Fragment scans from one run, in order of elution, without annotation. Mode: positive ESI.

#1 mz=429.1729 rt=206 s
mz <- c(85.0257, 89.0659, 150.0944, 181.0252, 188.1033, 201.1085, 213.0715, 214.0735, 217.1001, 218.1092, 221.1350, 239.0848, 250.1615, 263.1240, 281.1056, 291.0012, 338.1364, 350.1608, 407.8712, 408.2141, 408.8698, 409.8743, 410.2162, 412.2046, 417.1407, 427.1978, 427.2387, 429.1732)
intensity <- c(17, 28, 19, 19, 17, 19, 104, 21, 36, 24, 23, 54, 17, 19, 19, 21, 18, 20, 17, 35, 20, 21, 28, 18, 19, 27, 28, 999)

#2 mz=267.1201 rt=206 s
mz <- c(83.0807, 97.0978, 99.0430, 111.0778, 113.1386, 123.0770, 123.1102, 137.1071, 149.0259, 155.0501, 163.1095, 173.0341, 175.1059, 179.0678, 180.1346, 191.0325, 193.1647, 205.1162, 207.0790, 213.0809, 237.1076, 249.1437, 249.1741, 251.1273, 251.1510, 253.0215, 265.1747, 267.1227)
intensity <- c(111, 105, 90, 107, 123, 109, 84, 115, 115, 86, 90, 98, 88, 127, 98, 84, 72, 119, 94, 103, 131, 160, 115, 70, 111, 84, 70, 999)

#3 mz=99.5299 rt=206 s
mz <- c(79.0173, 86.0214, 97.0076, 97.0252)
intensity <- c(955, 999, 720, 955)

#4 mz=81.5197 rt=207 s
mz <- c(79.0156, 79.6821)
intensity <- c(999, 134)

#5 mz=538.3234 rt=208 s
mz <- c(89.0576, 102.0692, 124.0792, 133.0860, 146.0894, 155.0972, 168.1009, 177.1125, 178.1156, 186.1214, 215.0704, 221.1384, 229.9263, 243.1524, 251.0814, 265.1629, 269.1562, 334.1765, 377.1126, 480.5005, 498.4942, 506.3062, 507.4966, 521.2509, 523.9260, 535.2847, 536.2776, 536.3471)
intensity <- c(424, 449, 261, 999, 268, 377, 163, 545, 156, 182, 179, 428, 156, 338, 231, 291, 191, 158, 158, 168, 212, 163, 258, 165, 168, 312, 207, 221)

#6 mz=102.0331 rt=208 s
mz <- c(79.0174, 79.0492, 79.1058, 88.0222, 90.9749, 91.0256, 91.0755, 91.9608, 96.9684, 97.0263, 99.8568, 100.0348)
intensity <- c(759, 64, 35, 999, 91, 210, 49, 47, 96, 239, 99, 155)

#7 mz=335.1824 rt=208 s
mz <- c(94.0703, 95.0515, 114.0868, 135.1311, 137.0560, 157.0988, 167.0729, 183.0390, 183.0882, 191.0049, 237.1340, 243.1602, 252.8505, 254.0767, 260.0595, 260.1205, 269.1170, 283.0709, 292.1021, 294.0953, 300.1742, 304.1352, 314.7001, 316.1174, 317.2153, 327.1530, 330.0933, 335.1838)
intensity <- c(251, 323, 270, 265, 868, 362, 497, 275, 289, 256, 309, 265, 285, 270, 309, 275, 294, 256, 289, 256, 280, 323, 251, 261, 256, 256, 256, 999)

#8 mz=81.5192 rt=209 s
mz <- c(79.0202)
intensity <- c(999)

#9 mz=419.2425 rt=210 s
mz <- c(152.0634, 153.0910, 166.0275, 177.1112, 182.0440, 195.0972, 227.0172, 233.1178, 249.1456, 251.1569, 284.1298, 301.1281, 311.2038, 313.1589, 316.2021, 363.0771, 365.2266, 372.2030, 395.8763, 396.1994, 401.1275, 401.1866, 401.1945, 401.2104, 401.2364, 401.8673, 403.2252, 417.2330)
intensity <- c(551, 525, 620, 758, 517, 508, 508, 568, 663, 500, 594, 508, 517, 560, 525, 577, 654, 542, 654, 611, 637, 603, 500, 999, 732, 620, 517, 827)

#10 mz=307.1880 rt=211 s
mz <- c(95.0825, 109.1044, 125.0543, 127.1237, 137.1036, 145.1040, 146.0525, 149.0938, 156.0801, 159.0429, 167.1167, 171.1621, 180.0891, 209.1547, 218.1135, 229.1603, 231.1531, 247.0825, 248.1164, 256.0536, 258.1086, 263.0980, 265.0994, 286.0554, 291.0927, 299.1784, 305.1307, 307.1868)
intensity <- c(259, 214, 290, 268, 254, 268, 241, 219, 236, 268, 219, 236, 294, 268, 236, 223, 263, 232, 250, 241, 312, 294, 250, 227, 232, 299, 232, 999)

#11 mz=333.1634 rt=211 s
mz <- c(83.0516, 89.0621, 97.0977, 109.1044, 117.0736, 125.0721, 137.0577, 138.0618, 161.0900, 167.0712, 189.0351, 202.1172, 203.1796, 211.0586, 212.0863, 216.0873, 220.0843, 241.0729, 244.1262, 268.1905, 269.0418, 276.1259, 297.1784, 298.1191, 315.0920, 317.0770, 325.6715, 331.1921)
intensity <- c(367, 335, 423, 417, 354, 360, 581, 379, 398, 999, 335, 373, 386, 379, 341, 430, 367, 386, 329, 367, 392, 335, 417, 354, 348, 436, 348, 360)

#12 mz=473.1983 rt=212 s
mz <- c(101.0616, 109.0317, 117.0909, 118.8874, 144.0786, 156.0653, 158.0757, 171.1101, 196.1440, 200.0938, 210.1141, 232.1346, 236.0596, 249.1553, 257.0923, 283.0676, 307.1588, 309.1572, 351.1643, 417.7262, 431.7324, 451.2682, 453.9189, 459.2427, 461.2451, 463.2262, 469.9151, 473.1995)
intensity <- c(81, 79, 90, 92, 78, 92, 95, 78, 79, 105, 76, 83, 79, 85, 131, 84, 76, 83, 80, 80, 89, 88, 89, 78, 95, 79, 88, 999)

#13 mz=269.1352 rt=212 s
mz <- c(90.9464, 98.9836, 99.0807, 109.0969, 110.9771, 111.0778, 115.0647, 145.0609, 187.1165, 191.0655, 191.0985, 197.1180, 199.1771, 207.0361, 208.0740, 210.1857, 211.0819, 211.1860, 227.2148, 229.0701, 234.1219, 239.1180, 245.0757, 250.1395, 251.1578, 253.1513, 264.9284, 269.1378)
intensity <- c(117, 129, 135, 129, 140, 133, 126, 151, 153, 122, 124, 153, 108, 108, 158, 221, 133, 104, 250, 138, 108, 120, 101, 106, 129, 108, 120, 999)

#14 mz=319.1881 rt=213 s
mz <- c(107.0561, 107.0849, 111.0442, 135.0525, 149.0922, 157.0663, 177.0521, 183.1144, 189.1243, 199.1040, 207.1763, 215.1273, 221.1160, 224.1240, 225.0874, 233.1939, 238.1187, 247.0924, 259.0944, 279.2315, 280.0887, 281.0921, 289.1436, 299.2680, 301.1502, 313.0957, 317.6620, 319.1908)
intensity <- c(249, 188, 249, 209, 206, 224, 191, 256, 224, 234, 224, 202, 227, 184, 195, 209, 231, 202, 227, 198, 231, 213, 234, 184, 209, 195, 245, 999)

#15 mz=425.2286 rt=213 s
mz <- c(89.0565, 89.0715, 94.0645, 111.0756, 133.0875, 144.0755, 145.0824, 155.0993, 164.0818, 168.1035, 171.1048, 191.7703, 199.1264, 206.1149, 244.1574, 265.1633, 309.1676, 332.1720, 342.1812, 365.1965, 384.0973, 388.3330, 403.1632, 404.1829, 408.2702, 417.8888, 423.2273, 425.2289)
intensity <- c(165, 165, 181, 184, 269, 368, 248, 170, 173, 170, 163, 202, 192, 192, 195, 232, 168, 202, 173, 248, 170, 165, 250, 184, 168, 240, 309, 999)

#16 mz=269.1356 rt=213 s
mz <- c(79.0934, 82.0751, 127.1439, 134.1036, 146.0645, 158.0406, 171.1157, 172.1503, 178.0545, 207.0904, 210.1852, 211.1483, 211.1871, 214.9333, 217.0685, 217.1301, 225.1620, 227.2088, 227.2436, 228.2182, 229.0881, 230.1074, 230.8295, 236.1634, 247.1956, 250.1551, 267.1259, 269.1358)
intensity <- c(244, 353, 353, 250, 282, 440, 244, 326, 304, 310, 608, 304, 608, 413, 358, 342, 266, 999, 320, 358, 271, 304, 261, 342, 282, 342, 396, 956)

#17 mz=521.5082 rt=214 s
mz <- c(93.0711, 131.0786, 133.0822, 134.1036, 145.0992, 177.1130, 183.0094, 199.2023, 200.9786, 233.1058, 248.0788, 281.0254, 291.1097, 292.1327, 297.1201, 311.2567, 313.2260, 326.1638, 365.6530, 386.9812, 464.0874, 472.2561, 499.2466, 505.9077, 507.5027, 516.3054, 518.3016, 519.2932)
intensity <- c(604, 504, 504, 504, 546, 504, 529, 537, 495, 495, 529, 520, 495, 512, 529, 604, 537, 596, 621, 520, 579, 512, 621, 579, 520, 604, 537, 999)

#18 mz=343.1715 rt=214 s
mz <- c(109.0254, 112.0742, 133.1006, 163.1247, 169.0156, 169.1062, 181.0498, 183.1090, 185.0071, 191.0076, 197.1347, 223.0586, 229.1062, 234.0152, 234.9935, 245.0320, 252.1263, 261.1487, 267.0153, 277.2150, 287.0830, 311.1338, 324.2141, 325.1546, 330.1584, 335.1129, 341.1277, 343.1718)
intensity <- c(227, 227, 219, 211, 248, 260, 532, 244, 215, 260, 366, 276, 203, 211, 244, 211, 231, 211, 203, 199, 203, 211, 223, 235, 199, 231, 235, 999)

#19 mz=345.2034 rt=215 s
mz <- c(107.0499, 107.0838, 109.0629, 127.0767, 135.0826, 141.0879, 151.0737, 153.0542, 163.0765, 181.0547, 183.0741, 201.0831, 208.1228, 241.0824, 245.0820, 250.0136, 274.1915, 284.0865, 284.1737, 285.1457, 291.0793, 317.6764, 327.1171, 327.1842, 329.1648, 343.1711, 343.2050, 345.2010)
intensity <- c(129, 116, 156, 129, 114, 120, 120, 120, 229, 141, 129, 118, 111, 116, 152, 118, 122, 150, 165, 199, 139, 126, 109, 133, 126, 165, 244, 999)

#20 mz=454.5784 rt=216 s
mz <- c(89.0590, 111.0861, 117.0995, 133.0851, 144.0761, 153.0812, 177.1138, 189.0439, 206.7755, 210.1218, 222.1233, 235.7905, 243.1438, 250.1290, 252.1579, 272.1422, 280.1520, 294.8296, 349.9224, 370.2225, 382.1729, 385.6982, 413.2921, 438.5031, 442.4628, 452.2227, 452.2675, 452.9112)
intensity <- c(373, 260, 263, 217, 380, 230, 386, 243, 220, 306, 246, 240, 230, 236, 217, 256, 236, 220, 270, 340, 250, 230, 240, 233, 233, 283, 456, 999)

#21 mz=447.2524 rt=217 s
mz <- c(89.0589, 102.0653, 109.0608, 124.0784, 133.0858, 153.0798, 155.0977, 166.0893, 175.0836, 177.1124, 188.1043, 190.1136, 203.1400, 207.7812, 210.1102, 224.1121, 247.0858, 254.1370, 264.1030, 321.1227, 346.1205, 413.2071, 418.2428, 431.7571, 438.9992, 444.8931, 445.1790, 445.2710)
intensity <- c(999, 509, 427, 501, 579, 290, 316, 617, 271, 902, 539, 305, 431, 301, 390, 301, 357, 494, 282, 323, 279, 349, 305, 323, 286, 416, 301, 449)

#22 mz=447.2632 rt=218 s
mz <- c(80.0520, 89.0608, 102.0668, 111.0702, 124.0792, 133.0867, 137.0930, 144.0745, 146.0930, 155.1019, 164.1059, 166.0979, 168.1117, 177.1119, 179.1528, 199.1235, 221.1366, 221.1631, 224.1059, 235.7872, 243.1631, 267.1614, 276.1588, 428.2442, 442.8770, 445.2101, 445.2584, 447.2647)
intensity <- c(184, 410, 224, 194, 556, 999, 308, 186, 370, 510, 197, 230, 194, 948, 208, 502, 343, 181, 240, 186, 208, 205, 200, 194, 243, 230, 654, 359)

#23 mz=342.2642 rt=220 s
mz <- c(117.0671, 121.1000, 123.1179, 130.0529, 140.1427, 151.0515, 153.0910, 155.1069, 156.9789, 163.0103, 163.0814, 171.1464, 176.1026, 196.1160, 200.0992, 207.1161, 223.0793, 236.9990, 272.1551, 278.2264, 281.1854, 299.1542, 308.1814, 323.2210, 324.2005, 325.1328, 340.1775, 342.2625)
intensity <- c(109, 98, 248, 91, 72, 89, 72, 74, 78, 95, 95, 74, 102, 86, 75, 79, 71, 83, 119, 78, 75, 91, 75, 76, 96, 79, 75, 999)

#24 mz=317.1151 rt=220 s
mz <- c(85.0311, 98.9776, 107.0486, 107.0890, 128.0048, 143.0162, 157.0887, 185.0374, 187.0700, 192.8880, 202.0804, 204.9963, 215.0353, 227.0652, 231.0148, 231.0652, 233.1482, 249.0255, 251.0879, 252.1957, 270.9155, 277.1386, 280.1870, 289.1198, 300.2878, 304.1176, 315.2438, 317.1155)
intensity <- c(170, 170, 505, 246, 179, 170, 154, 176, 167, 162, 193, 159, 176, 212, 170, 223, 173, 176, 167, 273, 165, 179, 173, 167, 165, 181, 170, 999)

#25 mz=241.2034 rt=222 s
mz <- c(82.9954, 84.0777, 95.0891, 109.1044, 115.0732, 118.0339, 123.1157, 124.0039, 124.1218, 127.0721, 135.0756, 139.0762, 140.1466, 143.0996, 147.1175, 148.0145, 153.0886, 166.0815, 181.0519, 185.1172, 195.0279, 195.0974, 206.1721, 209.0914, 222.0936, 225.0635, 225.1492, 241.2036)
intensity <- c(30, 27, 38, 38, 31, 34, 140, 30, 31, 36, 28, 31, 66, 27, 34, 33, 30, 27, 29, 41, 28, 33, 34, 37, 41, 29, 31, 999)

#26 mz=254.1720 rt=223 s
mz <- c(82.0282, 90.9597, 124.9987, 125.0677, 133.0983, 151.1104, 152.9459, 157.1038, 165.0520, 165.0853, 167.0858, 171.0658, 171.1127, 175.0768, 193.0513, 193.9787, 199.1686, 208.1256, 210.1403, 214.0705, 215.0296, 217.1213, 222.0611, 232.0709, 235.1217, 238.1618, 243.0206, 243.1143)
intensity <- c(650, 818, 771, 831, 674, 626, 602, 518, 758, 602, 903, 734, 782, 638, 698, 554, 554, 518, 529, 734, 529, 578, 794, 590, 999, 578, 542, 614)

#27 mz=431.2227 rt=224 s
mz <- c(101.0616, 118.0642, 166.0328, 169.0338, 171.0346, 173.0970, 175.1374, 188.9805, 197.0509, 198.1055, 202.1088, 239.1087, 243.1540, 265.2135, 272.1225, 273.1543, 285.1657, 293.1916, 302.1740, 303.2127, 307.1704, 317.0700, 374.1080, 375.1133, 393.2247, 399.1414, 412.7159, 429.2961)
intensity <- c(689, 601, 679, 582, 659, 640, 601, 543, 572, 572, 553, 601, 562, 631, 592, 601, 659, 592, 708, 572, 999, 718, 601, 592, 631, 553, 786, 727)

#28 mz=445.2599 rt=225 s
mz <- c(117.0908, 139.0463, 152.0609, 155.0920, 212.1275, 219.1522, 226.1544, 227.1731, 232.1555, 235.7811, 244.1758, 245.1034, 261.1066, 263.1430, 272.1123, 280.1217, 342.1698, 373.2052, 374.2500, 402.2642, 415.7350, 416.7053, 427.2611, 429.2940, 431.9676, 434.7019, 443.0360, 445.2593)
intensity <- c(183, 270, 164, 186, 175, 177, 210, 164, 166, 169, 186, 169, 177, 175, 177, 166, 199, 197, 172, 175, 166, 164, 240, 224, 232, 169, 188, 999)

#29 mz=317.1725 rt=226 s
mz <- c(107.0539, 108.0901, 109.0669, 129.0493, 133.0591, 137.0999, 147.0739, 149.1034, 149.1326, 170.1506, 171.1281, 182.1594, 183.1223, 189.1690, 195.9570, 197.1428, 226.1393, 226.2022, 241.1994, 242.0470, 253.1858, 257.0703, 260.1170, 263.1623, 271.1512, 275.0089, 299.1606, 317.1709)
intensity <- c(115, 93, 99, 98, 75, 77, 78, 87, 109, 83, 100, 93, 95, 78, 86, 84, 83, 89, 77, 81, 81, 87, 105, 81, 133, 75, 84, 999)

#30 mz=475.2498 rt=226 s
mz <- c(89.0591, 97.1035, 119.0804, 133.0844, 163.0533, 193.0897, 200.1526, 202.0633, 203.1057, 220.9293, 249.1096, 281.1485, 299.0611, 303.1118, 345.2025, 359.1702, 374.1998, 400.2111, 417.7012, 423.1980, 432.2281, 443.2161, 443.2915, 454.7621, 472.7660, 473.1740, 473.2576, 475.2516)
intensity <- c(170, 87, 102, 163, 163, 102, 99, 90, 94, 91, 240, 90, 96, 94, 88, 88, 112, 88, 99, 91, 94, 119, 102, 97, 119, 166, 93, 999)

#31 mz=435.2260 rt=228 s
mz <- c(89.0591, 101.0636, 102.0691, 109.8895, 117.0625, 124.0770, 133.0844, 139.0316, 139.0762, 151.1030, 155.0695, 155.0934, 173.0838, 175.0847, 177.1122, 205.0762, 208.1342, 214.1113, 217.1090, 245.1422, 277.0957, 280.1253, 289.1639, 345.1518, 417.2122, 433.2200, 433.2552, 433.4728)
intensity <- c(341, 307, 475, 312, 376, 331, 554, 336, 307, 351, 549, 331, 475, 327, 361, 356, 351, 351, 999, 317, 312, 336, 331, 450, 351, 485, 465, 485)

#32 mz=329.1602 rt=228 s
mz <- c(95.0825, 109.1002, 111.0440, 129.0539, 141.0949, 143.0662, 156.0603, 156.9740, 161.1354, 183.1001, 184.1284, 191.1452, 197.1430, 201.1119, 215.1551, 229.1084, 237.1922, 248.0715, 259.0944, 261.1100, 270.9254, 285.1171, 292.1667, 297.1475, 318.0984, 327.1693, 327.2076, 329.1624)
intensity <- c(478, 565, 478, 808, 573, 513, 539, 452, 460, 686, 495, 678, 460, 956, 599, 556, 565, 660, 495, 504, 599, 460, 539, 530, 521, 999, 565, 565)

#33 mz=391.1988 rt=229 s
mz <- c(102.0624, 111.0419, 119.0837, 123.0804, 123.1196, 155.0696, 156.0785, 173.0813, 174.0867, 183.1048, 201.1107, 203.1371, 204.0885, 215.0704, 226.1785, 235.0921, 245.1421, 313.0851, 326.1458, 329.1643, 343.2017, 354.2687, 373.1865, 373.2499, 374.1891, 375.1942, 389.2071, 389.2606)
intensity <- c(78, 243, 76, 72, 120, 180, 73, 639, 217, 179, 410, 118, 77, 87, 73, 145, 270, 80, 82, 209, 73, 86, 999, 109, 229, 139, 107, 105)

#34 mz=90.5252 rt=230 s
mz <- c(79.0182, 81.5799, 81.6447, 88.0218)
intensity <- c(980, 259, 166, 999)

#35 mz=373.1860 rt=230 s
mz <- c(111.0453, 127.0743, 129.0607, 137.0679, 154.0949, 155.0707, 159.0755, 173.0827, 175.1110, 187.0837, 193.0954, 198.1334, 216.0697, 217.0860, 220.1404, 224.0851, 225.0604, 241.0945, 242.2152, 254.1337, 270.2313, 272.1683, 273.1377, 351.1107, 352.1631, 371.1593, 371.1978, 373.1860)
intensity <- c(150, 132, 155, 143, 139, 298, 141, 271, 143, 132, 168, 159, 134, 168, 137, 155, 164, 143, 134, 128, 139, 155, 128, 139, 128, 237, 271, 999)

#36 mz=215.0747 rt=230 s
mz <- c(111.0432, 125.0498, 125.0921, 125.9852, 129.0359, 143.0662, 143.1043, 151.0540, 151.0736, 155.1020, 160.1290, 164.0818, 167.0063, 169.0621, 174.0565, 174.1116, 174.9977, 175.1110, 177.0917, 179.0490, 184.0716, 185.0119, 193.0014, 197.1541, 199.0926, 203.0207, 210.0940, 215.0761)
intensity <- c(146, 173, 144, 182, 97, 129, 144, 152, 135, 123, 132, 167, 173, 199, 152, 138, 155, 129, 185, 208, 135, 167, 123, 164, 152, 82, 185, 999)

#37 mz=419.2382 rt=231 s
mz <- c(111.0451, 125.0966, 127.0788, 129.0634, 130.0597, 149.0185, 155.0708, 156.0726, 173.0826, 175.0978, 180.1131, 195.1018, 205.0818, 218.0871, 233.1543, 241.1192, 265.1615, 284.1600, 291.1367, 313.2030, 345.1566, 347.1690, 369.1165, 385.1939, 401.2273, 401.2751, 417.2290, 419.2421)
intensity <- c(381, 375, 196, 206, 196, 199, 554, 354, 479, 236, 199, 216, 250, 206, 230, 213, 206, 196, 213, 209, 398, 219, 219, 199, 270, 216, 999, 651)

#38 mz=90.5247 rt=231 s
mz <- c(78.9960, 79.0158, 81.0093, 81.8984, 88.0208, 89.0019)
intensity <- c(256, 999, 310, 107, 972, 614)

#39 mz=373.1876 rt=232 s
mz <- c(99.0459, 112.1100, 118.0944, 131.9847, 155.0723, 173.0864, 175.1136, 191.1451, 213.1542, 216.0609, 238.0849, 241.1131, 242.2095, 257.1439, 265.1096, 273.0687, 291.1538, 293.2051, 297.1220, 305.1667, 337.2072, 342.6704, 345.1695, 350.0227, 354.1829, 371.1997, 371.2362, 373.1874)
intensity <- c(326, 337, 358, 321, 447, 373, 358, 337, 352, 321, 342, 337, 452, 358, 321, 337, 379, 363, 373, 337, 347, 326, 373, 321, 426, 415, 342, 999)

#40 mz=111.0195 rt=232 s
mz <- c(78.9960, 79.0190, 88.0071, 88.0218, 92.1231, 97.0095, 97.0270, 98.0098, 99.0129, 99.9223, 100.0120, 100.0310, 106.0310, 109.0192)
intensity <- c(864, 629, 662, 842, 415, 674, 876, 550, 606, 191, 651, 808, 999, 618)

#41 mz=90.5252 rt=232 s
mz <- c(78.9978, 79.0159, 84.8679, 88.0040, 88.0228)
intensity <- c(295, 885, 114, 331, 999)

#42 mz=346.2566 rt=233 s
mz <- c(76.0331, 101.0555, 112.0362, 117.0671, 119.0892, 127.0765, 147.0707, 149.0889, 153.0861, 161.1253, 163.0408, 177.0185, 201.1129, 203.0945, 210.1171, 233.1891, 235.0971, 242.1618, 251.1958, 280.2284, 287.2042, 289.1807, 308.2206, 310.2401, 326.2339, 327.2334, 328.2352, 328.2557)
intensity <- c(455, 528, 520, 455, 536, 544, 487, 439, 447, 439, 439, 504, 844, 455, 560, 568, 504, 439, 479, 471, 447, 439, 512, 504, 966, 617, 999, 536)

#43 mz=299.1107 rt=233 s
mz <- c(100.1094, 107.9164, 109.1013, 115.0539, 133.0730, 151.0344, 151.1151, 158.0655, 180.0731, 180.9795, 191.1038, 211.1482, 219.1110, 221.1632, 225.0843, 230.1072, 239.1024, 239.1301, 239.2378, 244.0671, 248.0129, 248.1320, 257.0641, 259.1327, 277.1486, 282.1741, 283.1779, 299.1076)
intensity <- c(426, 404, 411, 426, 404, 389, 367, 566, 426, 375, 455, 382, 433, 375, 463, 353, 580, 360, 353, 426, 367, 543, 426, 433, 367, 397, 463, 999)

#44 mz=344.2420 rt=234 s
mz <- c(76.0401, 97.0663, 99.0786, 105.0658, 109.0997, 123.0745, 131.0808, 133.1029, 141.0925, 149.0962, 157.1236, 163.0730, 175.1487, 180.1425, 215.1753, 235.2069, 251.2053, 277.0723, 282.2108, 287.1401, 294.6926, 299.1748, 300.1786, 307.1585, 326.2294, 327.2388, 336.1992, 342.2693)
intensity <- c(132, 140, 152, 137, 359, 140, 144, 137, 154, 156, 169, 142, 132, 144, 140, 166, 347, 137, 137, 144, 137, 144, 156, 164, 999, 248, 137, 137)

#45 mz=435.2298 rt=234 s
mz <- c(111.0416, 119.0822, 123.1144, 144.0748, 160.1289, 173.0821, 188.1113, 189.0424, 231.1317, 233.0722, 234.1247, 264.1933, 275.1312, 277.1850, 293.1334, 299.2024, 303.1639, 318.1216, 322.1468, 353.2021, 361.2024, 373.1814, 377.8585, 402.6516, 404.2746, 415.1549, 417.2240, 433.2277)
intensity <- c(269, 243, 269, 320, 260, 252, 350, 286, 286, 265, 265, 320, 256, 243, 260, 239, 286, 307, 252, 256, 248, 389, 295, 269, 239, 273, 341, 999)

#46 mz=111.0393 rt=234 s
mz <- c(79.0199, 88.0040, 88.0228, 89.0000, 90.9938, 91.0115, 91.0735, 97.0094, 100.0079, 109.0214)
intensity <- c(700, 999, 598, 427, 487, 640, 196, 205, 299, 589)

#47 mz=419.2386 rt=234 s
mz <- c(91.0526, 111.0881, 122.0629, 123.0438, 131.0671, 143.0876, 144.0772, 146.0957, 155.0747, 167.0651, 187.0591, 189.1335, 190.1064, 195.0666, 210.1141, 232.1362, 277.1684, 321.1118, 321.8290, 326.1312, 329.6954, 331.1967, 349.1221, 399.1052, 399.2192, 401.2148, 417.2242, 419.2373)
intensity <- c(157, 153, 157, 162, 205, 155, 198, 181, 143, 162, 157, 145, 186, 145, 258, 198, 153, 155, 193, 155, 153, 148, 157, 150, 234, 248, 305, 999)

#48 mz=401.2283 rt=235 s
mz <- c(139.0316, 154.0627, 156.0875, 166.0531, 167.0240, 174.1431, 183.0281, 192.0707, 195.0666, 227.1342, 231.1363, 232.1343, 246.9171, 250.0417, 253.1502, 261.1468, 277.1121, 283.0841, 300.2498, 321.1725, 339.1175, 343.2219, 353.1770, 357.1854, 373.0959, 385.1821, 399.1741, 401.2281)
intensity <- c(64, 80, 60, 62, 74, 67, 66, 76, 68, 60, 66, 62, 70, 59, 72, 107, 65, 59, 69, 59, 64, 64, 59, 59, 58, 64, 131, 999)

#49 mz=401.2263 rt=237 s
mz <- c(95.0863, 123.0880, 140.0519, 162.0664, 187.0700, 187.1081, 190.0954, 205.1103, 217.0990, 232.9811, 234.0607, 239.1293, 243.1352, 255.1340, 261.1524, 280.8417, 295.1302, 308.2233, 309.1919, 331.6787, 334.3808, 334.9742, 367.1927, 373.1835, 383.2278, 390.7131, 399.2524, 401.2287)
intensity <- c(92, 89, 93, 90, 113, 104, 107, 96, 98, 101, 92, 102, 126, 95, 179, 92, 134, 110, 89, 104, 90, 96, 95, 93, 116, 110, 90, 999)

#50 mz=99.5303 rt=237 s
mz <- c(88.0395, 97.0291, 97.9960)
intensity <- c(482, 999, 827)

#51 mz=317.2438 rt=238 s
mz <- c(81.0666, 91.0507, 95.0844, 120.0696, 122.1030, 129.0562, 149.0282, 173.1308, 198.1851, 199.1890, 216.1077, 225.0992, 229.1512, 240.2269, 260.0337, 261.1035, 275.7753, 276.1886, 283.1698, 285.1404, 291.6939, 293.0551, 293.1505, 298.1224, 298.1499, 301.1471, 314.1070, 317.2438)
intensity <- c(23, 28, 26, 21, 22, 23, 20, 21, 999, 131, 24, 18, 22, 22, 25, 18, 28, 21, 18, 18, 29, 20, 21, 22, 25, 18, 22, 559)

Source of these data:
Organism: Homo sapiens
Mass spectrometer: maXis
Run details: time: 4 months after first collection (Time2); extract: ethanol-water (1:1); method: maXis Impact, ESI positive; material: phone surface swab
Study: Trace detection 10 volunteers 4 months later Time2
